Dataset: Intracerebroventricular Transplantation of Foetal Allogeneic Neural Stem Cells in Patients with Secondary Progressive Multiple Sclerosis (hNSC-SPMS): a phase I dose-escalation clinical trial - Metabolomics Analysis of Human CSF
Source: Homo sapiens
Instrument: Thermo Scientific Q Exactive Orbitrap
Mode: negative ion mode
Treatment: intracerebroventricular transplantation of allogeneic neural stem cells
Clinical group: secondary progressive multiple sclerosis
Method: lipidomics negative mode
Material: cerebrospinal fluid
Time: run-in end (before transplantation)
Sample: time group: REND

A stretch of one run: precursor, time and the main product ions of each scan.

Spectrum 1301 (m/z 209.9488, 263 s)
{61.9869 ... 100 / 209.9486 ... 34}

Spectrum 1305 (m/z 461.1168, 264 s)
{89.0414 ... 91 / 223.0299 ... 3 / 281.0157 ... 24 / 282.9951 ... 6 / 339.0052 ... 14 / 355.0359 ... 6 / 371.0660 ... 100 / 375.0257 ... 3 / 445.0856 ... 9 / 461.1172 ... 6}

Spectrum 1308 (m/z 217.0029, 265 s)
{59.0124 ... 100 / 59.0595 ... 1 / 61.9869 ... 2 / 132.9809 ... 3 / 170.8867 ... 2 / 174.9916 ... 41 / 217.0027 ... 15}

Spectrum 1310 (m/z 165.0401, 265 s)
{74.9893 ... 4 / 79.9560 ... 1 / 91.0207 ... 5 / 93.0001 ... 5 / 149.0086 ... 100 / 150.0086 ... 1 / 165.0400 ... 16}

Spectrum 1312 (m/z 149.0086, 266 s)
{65.9971 ... 10 / 74.9892 ... 5 / 93.0000 ... 7 / 149.0086 ... 100}

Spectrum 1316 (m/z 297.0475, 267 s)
{54.9648 ... 16 / 108.9110 ... 22 / 149.0089 ... 62 / 264.9856 ... 39 / 279.7834 ... 23 / 281.0154 ... 33 / 297.0480 ... 100}

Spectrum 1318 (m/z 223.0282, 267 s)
{59.0123 ... 1 / 61.9869 ... 1 / 74.9893 ... 4 / 90.1063 ... 1 / 93.0000 ... 4 / 124.0393 ... 1 / 141.0150 ... 1 / 149.0083 ... 4 / 206.9968 ... 2 / 223.0280 ... 100}

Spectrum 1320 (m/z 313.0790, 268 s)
{65.8911 ... 3 / 74.9893 ... 9 / 91.0207 ... 100 / 92.9999 ... 17 / 96.0321 ... 3 / 122.8779 ... 3 / 157.1747 ... 3 / 223.0277 ... 5 / 300.8647 ... 4}

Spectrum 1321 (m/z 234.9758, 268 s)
{59.0124 ... 100 / 60.0266 ... 2 / 70.9370 ... 2 / 90.8962 ... 2 / 129.9166 ... 3 / 141.0845 ... 3 / 148.9386 ... 3 / 207.9524 ... 7}

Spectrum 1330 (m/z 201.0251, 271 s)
{59.0124 ... 100 / 59.0598 ... 1 / 157.0346 ... 7 / 159.0140 ... 6 / 201.0249 ... 13}

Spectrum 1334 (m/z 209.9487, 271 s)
{61.9869 ... 100 / 78.4114 ... 1 / 93.5141 ... 1 / 110.6335 ... 1 / 153.3403 ... 1 / 168.4834 ... 1 / 209.9485 ... 35}

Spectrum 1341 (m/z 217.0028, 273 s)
{59.0124 ... 100 / 61.9869 ... 4 / 131.0813 ... 1 / 132.9809 ... 3 / 174.9916 ... 41 / 217.0024 ... 18}
